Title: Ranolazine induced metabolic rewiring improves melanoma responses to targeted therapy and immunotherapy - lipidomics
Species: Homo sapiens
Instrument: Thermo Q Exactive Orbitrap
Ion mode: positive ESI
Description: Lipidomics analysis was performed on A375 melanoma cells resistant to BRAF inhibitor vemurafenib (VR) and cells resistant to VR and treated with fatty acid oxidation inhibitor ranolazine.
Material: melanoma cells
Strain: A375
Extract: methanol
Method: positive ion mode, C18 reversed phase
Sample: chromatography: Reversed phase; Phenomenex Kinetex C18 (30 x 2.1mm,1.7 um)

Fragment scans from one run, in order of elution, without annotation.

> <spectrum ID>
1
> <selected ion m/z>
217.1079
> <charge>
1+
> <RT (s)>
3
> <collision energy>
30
m/e  intensity
62.908  86
89.980  84
111.045  254
133.165  95
155.071  351
173.081  330
196.898  87
217.106  999
END

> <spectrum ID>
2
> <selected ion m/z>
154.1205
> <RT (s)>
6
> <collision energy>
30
m/e  intensity
58.066  240
84.082  278
90.043  200
107.993  282
111.066  415
112.084  276
118.952  255
154.122  999
END

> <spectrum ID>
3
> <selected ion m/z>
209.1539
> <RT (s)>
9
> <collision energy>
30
m/e  intensity
62.054  32
77.918  33
135.080  197
149.024  999
167.833  39
209.154  43
END

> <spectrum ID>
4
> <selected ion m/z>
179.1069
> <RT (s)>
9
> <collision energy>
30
m/e  intensity
73.029  512
121.102  571
137.096  999
161.096  532
179.106  704
END

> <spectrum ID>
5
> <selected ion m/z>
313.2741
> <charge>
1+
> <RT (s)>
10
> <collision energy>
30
m/e  intensity
52.935  431
57.071  608
71.087  886
85.102  579
88.059  523
254.929  497
283.008  478
313.273  999
END

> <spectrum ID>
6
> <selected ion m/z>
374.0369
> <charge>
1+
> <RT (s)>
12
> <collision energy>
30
m/e  intensity
80.949  23
82.946  14
120.004  7
126.166  6
159.996  6
164.930  11
173.030  16
189.025  14
191.041  6
195.996  16
199.992  7
200.040  6
205.986  39
211.008  7
213.022  30
214.007  15
223.011  8
227.969  18
231.034  11
239.001  7
244.995  13
245.048  6
245.980  9
249.028  26
253.017  30
265.016  16
277.024  21
284.059  16
296.060  16
299.005  21
310.038  7
322.040  20
328.051  9
340.049  90
356.025  33
374.037  999
END

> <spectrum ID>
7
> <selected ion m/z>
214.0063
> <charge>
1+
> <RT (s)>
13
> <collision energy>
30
m/e  intensity
62.983  9
159.996  13
195.997  25
214.006  999
END

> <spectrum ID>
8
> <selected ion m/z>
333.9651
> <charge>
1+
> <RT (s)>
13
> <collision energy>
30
m/e  intensity
58.075  20
62.055  28
82.018  27
87.014  26
130.921  26
134.019  60
142.948  36
160.035  75
164.930  567
186.913  79
192.962  32
194.023  31
214.006  999
244.871  37
273.962  90
315.954  31
326.285  26
333.963  49
END

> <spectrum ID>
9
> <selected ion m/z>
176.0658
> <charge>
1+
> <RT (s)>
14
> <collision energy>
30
m/e  intensity
62.983  9
86.994  34
114.081  8
134.019  175
135.003  103
158.030  36
168.167  9
176.066  999
END

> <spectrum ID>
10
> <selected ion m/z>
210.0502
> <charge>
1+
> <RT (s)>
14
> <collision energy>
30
m/e  intensity
76.976  14
92.103  16
106.087  30
117.988  17
141.907  14
146.019  25
150.026  21
168.963  21
210.050  999
END

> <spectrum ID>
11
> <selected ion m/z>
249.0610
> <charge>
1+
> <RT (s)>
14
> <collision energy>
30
m/e  intensity
82.946  539
98.919  75
104.993  106
106.997  111
162.025  67
188.915  82
191.040  573
249.061  999
END

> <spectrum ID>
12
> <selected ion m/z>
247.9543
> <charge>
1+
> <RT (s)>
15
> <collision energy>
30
m/e  intensity
62.993  19
80.949  31
82.946  999
92.105  19
104.993  330
105.996  302
129.121  19
155.003  21
164.931  59
189.980  21
END

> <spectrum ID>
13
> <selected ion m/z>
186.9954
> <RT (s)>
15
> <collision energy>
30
m/e  intensity
104.993  999
END

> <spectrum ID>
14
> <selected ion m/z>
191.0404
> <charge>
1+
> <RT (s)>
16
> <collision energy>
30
m/e  intensity
62.983  24
92.104  16
149.024  108
150.015  14
154.130  8
173.030  128
191.040  999
END

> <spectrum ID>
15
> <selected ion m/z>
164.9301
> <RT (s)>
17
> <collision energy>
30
m/e  intensity
62.983  277
82.946  48
104.993  21
164.930  999
END

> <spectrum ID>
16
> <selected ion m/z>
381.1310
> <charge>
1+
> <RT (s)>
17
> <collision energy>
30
m/e  intensity
135.003  5
381.131  999
END

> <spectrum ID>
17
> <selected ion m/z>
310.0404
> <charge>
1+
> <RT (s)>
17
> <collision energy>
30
m/e  intensity
86.097  20
104.993  999
168.964  344
186.912  52
186.995  149
204.923  13
228.037  152
END

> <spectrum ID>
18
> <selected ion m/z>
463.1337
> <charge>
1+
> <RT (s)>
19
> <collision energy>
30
m/e  intensity
92.104  10
96.922  24
98.920  33
104.993  19
131.009  18
135.003  123
186.913  16
262.843  10
288.860  21
344.828  17
381.131  999
381.170  11
403.112  22
END

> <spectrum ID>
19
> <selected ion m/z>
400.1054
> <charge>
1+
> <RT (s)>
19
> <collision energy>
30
m/e  intensity
120.004  68
176.066  90
186.911  93
216.912  83
318.742  77
382.135  191
384.890  75
400.108  999
END

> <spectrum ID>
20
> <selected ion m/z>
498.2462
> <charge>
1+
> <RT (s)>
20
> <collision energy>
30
m/e  intensity
63.949  16
92.101  33
92.106  22
140.068  72
140.105  68
185.061  15
314.670  23
381.131  999
END

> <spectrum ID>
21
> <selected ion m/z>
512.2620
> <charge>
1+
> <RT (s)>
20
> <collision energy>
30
m/e  intensity
99.018  28
132.967  30
154.120  42
221.078  26
381.131  999
END

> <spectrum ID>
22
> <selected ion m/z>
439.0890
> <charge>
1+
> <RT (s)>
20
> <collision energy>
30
m/e  intensity
53.941  14
80.949  32
92.105  23
98.920  19
120.087  21
135.003  55
175.080  17
178.103  15
220.007  18
242.171  20
244.870  20
304.833  21
322.847  18
351.973  18
381.131  999
END

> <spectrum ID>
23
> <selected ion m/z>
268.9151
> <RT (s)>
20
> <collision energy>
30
m/e  intensity
104.993  999
186.912  44
186.996  60
END

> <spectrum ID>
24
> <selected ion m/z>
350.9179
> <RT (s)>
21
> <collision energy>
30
m/e  intensity
104.993  999
128.954  29
186.912  282
186.996  419
204.923  75
268.915  89
268.998  20
END

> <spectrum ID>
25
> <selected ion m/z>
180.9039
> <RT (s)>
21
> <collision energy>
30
m/e  intensity
62.983  126
80.949  32
92.104  26
98.920  17
98.976  70
98.984  15
99.977  15
116.986  42
123.081  47
134.997  16
140.104  96
180.904  999
END

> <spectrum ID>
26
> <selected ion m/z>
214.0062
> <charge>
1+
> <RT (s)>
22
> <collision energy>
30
m/e  intensity
92.104  38
95.086  23
159.998  24
190.838  23
211.790  29
214.007  999
END

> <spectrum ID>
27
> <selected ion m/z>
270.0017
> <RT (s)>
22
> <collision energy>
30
m/e  intensity
104.993  999
105.996  483
186.913  14
186.996  32
187.999  66
END

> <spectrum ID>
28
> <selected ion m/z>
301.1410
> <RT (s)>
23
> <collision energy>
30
m/e  intensity
51.052  104
78.956  108
92.102  269
112.106  125
128.113  119
136.940  443
164.930  200
180.904  999
301.141  714
END

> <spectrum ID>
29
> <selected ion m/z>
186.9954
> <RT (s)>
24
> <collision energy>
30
m/e  intensity
104.993  999
END

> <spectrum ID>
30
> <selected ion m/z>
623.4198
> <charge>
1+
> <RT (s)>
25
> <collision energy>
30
m/e  intensity
59.061  999
85.062  187
106.071  160
263.142  448
293.000  164
367.335  183
370.674  205
385.069  190
465.518  250
550.315  178
END

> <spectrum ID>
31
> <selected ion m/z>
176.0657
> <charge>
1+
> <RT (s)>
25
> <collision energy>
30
m/e  intensity
87.011  108
90.085  82
176.066  999
END

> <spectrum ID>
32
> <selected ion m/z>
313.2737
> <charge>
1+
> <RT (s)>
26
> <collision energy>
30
m/e  intensity
55.922  317
57.071  361
62.982  999
67.055  442
91.055  606
92.102  542
109.102  404
313.272  657
END

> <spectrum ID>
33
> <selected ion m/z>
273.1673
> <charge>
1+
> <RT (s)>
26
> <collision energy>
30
m/e  intensity
51.576  66
54.104  74
59.401  78
67.302  96
91.424  89
273.167  999
END

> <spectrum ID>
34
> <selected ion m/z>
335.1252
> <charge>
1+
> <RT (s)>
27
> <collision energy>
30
m/e  intensity
50.040  711
67.512  687
76.494  739
76.693  768
78.617  999
80.489  729
80.912  803
91.333  725
119.383  816
179.069  899
181.617  850
201.599  930
END

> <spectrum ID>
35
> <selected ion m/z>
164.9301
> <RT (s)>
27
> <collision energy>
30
m/e  intensity
62.983  262
82.946  17
92.104  5
104.993  22
119.019  12
123.045  17
123.080  6
142.035  22
164.930  999
END

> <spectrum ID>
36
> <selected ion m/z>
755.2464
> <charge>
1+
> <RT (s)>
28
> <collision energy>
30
m/e  intensity
68.001  231
92.102  930
110.022  259
299.106  299
397.105  999
706.887  294
724.703  314
END

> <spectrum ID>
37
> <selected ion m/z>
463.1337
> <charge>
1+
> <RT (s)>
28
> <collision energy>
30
m/e  intensity
92.101  328
135.003  170
211.911  153
330.860  163
381.132  999
END

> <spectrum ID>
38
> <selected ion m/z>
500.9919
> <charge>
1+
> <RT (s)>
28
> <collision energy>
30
m/e  intensity
104.993  999
172.980  144
186.995  843
254.984  175
268.999  473
467.049  142
END

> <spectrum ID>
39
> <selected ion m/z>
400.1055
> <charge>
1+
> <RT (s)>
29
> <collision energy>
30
m/e  intensity
52.901  784
54.990  732
64.950  762
88.117  999
92.101  845
END

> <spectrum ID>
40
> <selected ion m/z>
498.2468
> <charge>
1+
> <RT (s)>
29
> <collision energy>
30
m/e  intensity
140.068  194
201.162  140
279.039  150
381.132  999
END
